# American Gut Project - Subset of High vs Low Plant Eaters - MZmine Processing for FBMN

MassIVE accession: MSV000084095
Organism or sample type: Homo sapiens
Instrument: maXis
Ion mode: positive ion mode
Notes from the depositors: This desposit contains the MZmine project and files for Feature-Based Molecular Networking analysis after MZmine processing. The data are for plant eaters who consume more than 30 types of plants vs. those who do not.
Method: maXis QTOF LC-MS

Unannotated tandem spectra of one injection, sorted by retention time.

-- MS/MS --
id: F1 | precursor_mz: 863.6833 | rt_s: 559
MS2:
227.2008:66%
228.2052:9%
255.2322:81%
256.2360:11%
283.2633:78%
284.2663:12%
285.2686:2%
311.2949:100%
312.2980:26%

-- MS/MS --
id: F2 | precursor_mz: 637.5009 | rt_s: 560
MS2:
108.0826:1%
129.0935:1%
133.0879:3%
195.1400:1%
197.1224:1%
227.1743:1%
227.2041:1%
228.1993:1%
255.2384:2%
256.2328:2%
266.2504:1%
277.2737:1%
278.2326:1%
283.2653:2%
284.2682:1%
294.2631:1%
309.2669:1%
311.2960:16%
312.3001:4%
313.2900:1%
354.3753:2%
365.2608:1%
375.7093:1%
382.1428:1%
399.1761:1%
463.2594:1%
491.5965:1%
510.2954:1%
558.5668:1%
578.6107:1%
582.1908:1%
622.6337:1%
634.5601:1%
635.6144:1%
635.7498:1%
637.5021:100%

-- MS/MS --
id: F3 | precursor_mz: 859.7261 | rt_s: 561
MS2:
227.1999:24%
228.2061:3%
255.2322:14%
283.2633:13%
311.2950:100%
312.2982:15%

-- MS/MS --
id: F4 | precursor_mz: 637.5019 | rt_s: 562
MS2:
133.0851:2%
135.1139:2%
191.1018:2%
207.0683:1%
226.8349:2%
226.9708:1%
227.2015:10%
248.0639:2%
264.2683:3%
284.2684:2%
285.2842:1%
309.2800:8%
309.3193:1%
311.2970:20%
312.3010:1%
332.3189:1%
355.3294:2%
400.2619:2%
409.3013:1%
517.2815:2%
579.4807:2%
615.6133:1%
617.0848:2%
635.5010:2%
635.7186:1%
637.5052:100%

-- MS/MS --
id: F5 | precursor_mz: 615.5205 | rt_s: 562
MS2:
87.0458:6%
89.0611:5%
95.0865:4%
112.8724:4%
121.1034:3%
133.0878:3%
136.1199:4%
180.9866:6%
199.1713:11%
200.1687:16%
227.1619:5%
227.2019:80%
228.2058:21%
229.2173:4%
241.1023:4%
243.1151:5%
246.1312:3%
247.2332:4%
255.2350:38%
256.2439:9%
271.2216:5%
283.2629:100%
284.2722:8%
285.2726:7%
297.2323:3%
304.2272:5%
309.2797:8%
310.1386:3%
311.2953:26%
312.3069:4%
321.2910:4%
356.1208:5%
491.3831:6%
602.6268:4%
613.4481:4%
613.5929:4%

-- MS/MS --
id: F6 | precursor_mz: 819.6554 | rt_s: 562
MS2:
227.2007:50%
228.2019:5%
255.2318:98%
256.2354:19%
283.2630:100%
284.2672:17%
311.2938:49%
312.2977:10%
313.3081:2%

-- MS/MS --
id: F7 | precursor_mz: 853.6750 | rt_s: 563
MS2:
110.1035:1%
133.1068:1%
135.1188:1%
238.1269:1%
251.1628:1%
283.2606:1%
284.2677:2%
309.9686:1%
311.2935:14%
312.2330:1%
312.3018:3%
369.9570:1%
407.3372:1%
423.9039:1%
437.3203:1%
569.4007:1%
597.4326:1%
613.4401:1%
643.4615:1%
728.6306:1%
769.6807:1%
808.0106:1%
808.9356:1%
808.9929:1%
809.6039:1%
849.7207:2%
850.7310:1%
851.5366:1%
851.5883:1%
851.6627:1%
853.6753:100%

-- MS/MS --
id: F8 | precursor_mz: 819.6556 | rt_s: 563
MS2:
227.2003:72%
228.2044:11%
255.2318:100%
256.2354:15%
283.2631:95%
284.2656:18%
311.2945:65%
312.2992:12%

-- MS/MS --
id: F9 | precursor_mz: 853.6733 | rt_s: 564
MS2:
283.2625:6%
284.2661:2%
287.2883:1%
311.2934:12%
312.2937:2%
597.4326:1%
834.7098:1%
849.7189:1%
850.6180:1%
850.7110:2%
850.8754:1%
851.5825:1%
851.6910:2%
853.6755:100%

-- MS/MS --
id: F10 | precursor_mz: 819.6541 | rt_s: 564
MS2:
227.2001:100%
228.2034:15%
255.2319:94%
256.2348:17%
283.2633:99%
284.2645:15%
311.2941:97%
312.2967:19%

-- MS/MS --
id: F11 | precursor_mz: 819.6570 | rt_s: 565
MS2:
95.0859:2%
227.2008:100%
228.2030:17%
229.2069:3%
255.2314:73%
256.2356:15%
283.2635:66%
284.2690:12%
311.2942:94%
312.2990:18%
313.2940:2%

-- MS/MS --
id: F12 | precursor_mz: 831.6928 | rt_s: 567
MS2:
283.2626:97%
284.2666:17%
311.2946:100%
312.2973:21%

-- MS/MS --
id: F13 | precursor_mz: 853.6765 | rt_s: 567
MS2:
283.2652:2%
284.2666:1%
311.2932:4%
312.2989:1%
569.4048:1%
849.7220:1%
850.7194:1%
853.6750:100%

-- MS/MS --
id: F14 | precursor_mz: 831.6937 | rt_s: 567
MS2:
255.2321:2%
283.2622:100%
284.2665:22%
311.2941:90%
312.2969:18%

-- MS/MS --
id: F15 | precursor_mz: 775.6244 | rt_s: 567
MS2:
98.1023:2%
227.2001:34%
228.2047:5%
255.2302:90%
256.2332:12%
257.2332:2%
281.2565:2%
283.2614:100%
284.2667:15%
311.2956:33%
312.2956:6%
313.3011:3%
355.3241:3%
772.4790:2%

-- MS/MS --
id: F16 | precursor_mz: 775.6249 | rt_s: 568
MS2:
227.2003:61%
228.2032:3%
255.1801:2%
255.2314:98%
256.2323:6%
283.2629:100%
284.2642:11%
285.2718:2%
311.2930:55%
312.2952:13%

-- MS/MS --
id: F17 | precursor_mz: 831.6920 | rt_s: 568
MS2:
227.1990:2%
255.2292:3%
283.2620:85%
284.2647:18%
311.2937:100%
312.2983:21%
313.3018:3%

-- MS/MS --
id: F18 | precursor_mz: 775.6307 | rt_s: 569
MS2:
81.0695:3%
85.1020:3%
227.2008:84%
228.2027:12%
229.2070:3%
255.2315:99%
256.2347:15%
283.2640:100%
284.2667:11%
311.2935:59%
312.2987:19%

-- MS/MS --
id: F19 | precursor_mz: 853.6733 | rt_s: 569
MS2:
283.2650:2%
284.2668:1%
311.2971:4%
312.3016:1%
597.4250:1%
808.0035:1%
849.7162:1%
850.7379:1%
853.6727:100%

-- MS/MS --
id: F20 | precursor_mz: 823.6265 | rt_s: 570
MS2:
81.0324:2%
125.0208:2%
142.9521:2%
145.1139:1%
155.0877:3%
201.1116:1%
227.2019:14%
255.2341:10%
283.2645:8%
285.6909:1%
309.2801:2%
310.2797:2%
311.2944:9%
312.2996:2%
313.2923:4%
395.3041:1%
441.3653:2%
465.3426:2%
490.3702:1%
495.2574:1%
595.4114:2%
707.6414:1%
717.0742:1%
742.9421:1%
805.3943:2%
817.5153:1%
819.6877:1%
820.4712:2%
820.6868:18%
820.9485:2%
821.5233:2%
821.6447:1%
821.6929:12%
823.6287:100%

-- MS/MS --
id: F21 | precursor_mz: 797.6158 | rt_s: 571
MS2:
194.1196:1%
195.8095:1%
255.2305:3%
256.2351:2%
283.2646:1%
284.2613:1%
309.2810:2%
311.2961:1%
312.3000:1%
327.0780:1%
335.2992:1%
451.4325:1%
508.4311:1%
513.3420:1%
597.4238:1%
716.5222:1%
793.5356:1%
793.5753:1%
794.6688:1%
797.6161:100%

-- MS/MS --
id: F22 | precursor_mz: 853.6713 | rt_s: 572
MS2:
113.0108:1%
171.1409:1%
254.9451:1%
283.2675:2%
291.2095:1%
310.2813:2%
311.2931:1%
312.3088:1%
313.2961:1%
317.9484:1%
369.3539:1%
447.2833:1%
452.1412:1%
570.3967:1%
624.3255:1%
807.9558:1%
808.0142:1%
825.6940:2%
837.6156:1%
844.9601:1%
849.4963:1%
849.6367:2%
849.7226:1%
849.7625:1%
850.6269:2%
851.5376:1%
851.6097:1%
851.6576:3%
853.6735:100%

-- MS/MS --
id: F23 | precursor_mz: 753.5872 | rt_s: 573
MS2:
79.0550:1%
155.1830:1%
164.1097:1%
193.1548:1%
255.2277:1%
285.2811:1%
296.8285:1%
311.2939:1%
312.3057:1%
326.3070:1%
353.2170:1%
354.2719:1%
733.7048:1%
733.9012:1%
734.5227:1%
748.4780:1%
749.5784:1%
751.5042:1%
753.5878:100%

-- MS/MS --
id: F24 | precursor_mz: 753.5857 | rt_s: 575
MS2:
227.2039:1%
228.2036:1%
753.5845:100%

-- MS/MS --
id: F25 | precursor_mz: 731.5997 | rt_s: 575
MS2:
95.0867:2%
123.1272:5%
133.0846:2%
204.1014:3%
210.8009:5%
227.1996:75%
228.2015:16%
229.2044:2%
255.2311:66%
256.2360:15%
257.2341:3%
272.1914:4%
283.2624:77%
284.2650:10%
286.3405:2%
311.2942:100%
312.2970:25%
313.3065:2%
352.3325:4%
371.3034:3%
474.3806:2%
511.4417:3%
652.7756:4%
686.4473:3%
728.5801:3%

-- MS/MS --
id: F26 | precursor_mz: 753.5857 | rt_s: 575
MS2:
83.0863:1%
109.1010:1%
147.1190:1%
255.2279:1%
309.2783:1%
312.2936:1%
325.1573:1%
355.3064:1%
455.0340:1%
556.3542:1%
600.9542:1%
722.5055:1%
749.4548:1%
749.6518:1%
753.5842:100%

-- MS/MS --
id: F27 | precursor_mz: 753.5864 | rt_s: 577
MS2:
227.1978:3%
241.1215:1%
255.2280:1%
309.2761:4%
311.2828:1%
313.3062:1%
338.2723:1%
413.3224:1%
419.1860:2%
463.2150:1%
553.3835:1%
569.5651:1%
608.4271:1%
696.5995:1%
701.6754:1%
706.5805:1%
734.5542:1%
738.6089:1%
750.5005:1%
750.8619:1%
753.5833:100%

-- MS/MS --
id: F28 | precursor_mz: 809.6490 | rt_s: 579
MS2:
87.0434:2%
95.0847:1%
124.0881:1%
283.2653:2%
284.2683:1%
285.2728:1%
307.2675:2%
309.2819:3%
311.2986:1%
312.2971:1%
535.2652:1%
553.4020:1%
628.9485:1%
711.7750:1%
791.4604:1%
793.1518:1%
796.6107:1%
803.5062:1%
805.5993:2%
806.5119:1%
806.6191:3%
806.6758:1%
807.7521:1%
809.6519:100%

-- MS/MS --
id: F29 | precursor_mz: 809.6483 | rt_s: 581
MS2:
117.0905:1%
133.0827:1%
135.1180:1%
283.2611:3%
307.2649:1%
309.2753:1%
312.2986:1%
313.2903:1%
350.2534:1%
747.1393:1%
792.4816:1%
799.1250:1%
800.3503:1%
805.6163:1%
806.6155:2%
808.0620:1%
809.6496:100%

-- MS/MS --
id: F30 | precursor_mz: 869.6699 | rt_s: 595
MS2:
151.1476:1%
250.2346:1%
255.2238:1%
256.2378:1%
283.2645:5%
284.1517:1%
284.2627:2%
309.2776:1%
311.2991:2%
312.2926:1%
325.3014:1%
445.2029:1%
447.2104:1%
459.2072:1%
460.2227:2%
461.2304:1%
505.2231:1%
505.2584:1%
518.2512:1%
533.2534:4%
534.2561:2%
535.2775:1%
577.2468:1%
592.2653:2%
593.2715:7%
594.2687:2%
613.4125:1%
802.5453:1%
814.6508:1%
855.7115:1%
865.7258:1%
866.7043:1%
867.6797:2%
869.6675:100%

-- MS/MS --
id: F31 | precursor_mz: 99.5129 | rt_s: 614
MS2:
87.0012:13%
88.0052:19%
88.0242:6%
89.0010:7%
90.9481:5%
93.9448:6%
97.0104:100%

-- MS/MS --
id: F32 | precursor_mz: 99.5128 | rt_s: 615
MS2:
74.9379:2%
87.0050:9%
88.0051:19%
89.0008:4%
96.0086:4%
97.0106:100%
98.0086:14%

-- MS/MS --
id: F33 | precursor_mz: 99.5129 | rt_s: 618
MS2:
77.9972:6%
87.0053:100%
89.0093:6%
90.9486:9%
92.9462:2%
93.9352:5%
94.9467:4%
96.0095:89%
97.0097:47%
97.0299:5%
97.1283:6%
98.0071:4%

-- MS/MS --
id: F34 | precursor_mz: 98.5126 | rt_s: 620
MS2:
78.0002:3%
86.0078:3%
87.0054:58%
88.0235:4%
88.9515:3%
92.9520:4%
95.0136:11%
95.0295:4%
96.0107:100%
97.0102:23%

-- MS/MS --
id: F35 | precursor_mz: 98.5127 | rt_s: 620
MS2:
74.9672:5%
74.9999:5%
77.9970:6%
86.0083:13%
87.0050:67%
88.0056:8%
89.9495:8%
90.9480:3%
93.8580:7%
95.0126:22%
96.0100:100%
96.0688:3%
96.0872:3%
97.0110:30%

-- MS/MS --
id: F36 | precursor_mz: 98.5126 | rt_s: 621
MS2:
77.9987:6%
86.0079:6%
87.0049:71%
87.0611:10%
88.0046:7%
88.9551:10%
95.0125:17%
96.0093:100%

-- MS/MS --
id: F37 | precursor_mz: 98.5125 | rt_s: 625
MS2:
74.9526:3%
77.0035:5%
86.0075:14%
87.0050:69%
87.1156:4%
88.9484:5%
90.9486:7%
91.8651:5%
95.0318:4%
96.0102:100%
97.0105:5%

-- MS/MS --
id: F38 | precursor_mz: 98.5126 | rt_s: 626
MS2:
86.0074:20%
87.0049:86%
87.0575:6%
90.9478:4%
95.0115:6%
96.0098:100%

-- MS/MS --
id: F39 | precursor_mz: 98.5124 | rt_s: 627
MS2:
78.0118:5%
84.9792:3%
86.0040:5%
87.0048:76%
88.9563:3%
90.9474:12%
95.0122:11%
96.0096:100%

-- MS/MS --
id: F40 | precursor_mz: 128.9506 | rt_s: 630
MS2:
114.9689:12%
122.9557:29%
124.9703:23%
125.9636:22%
128.9487:100%
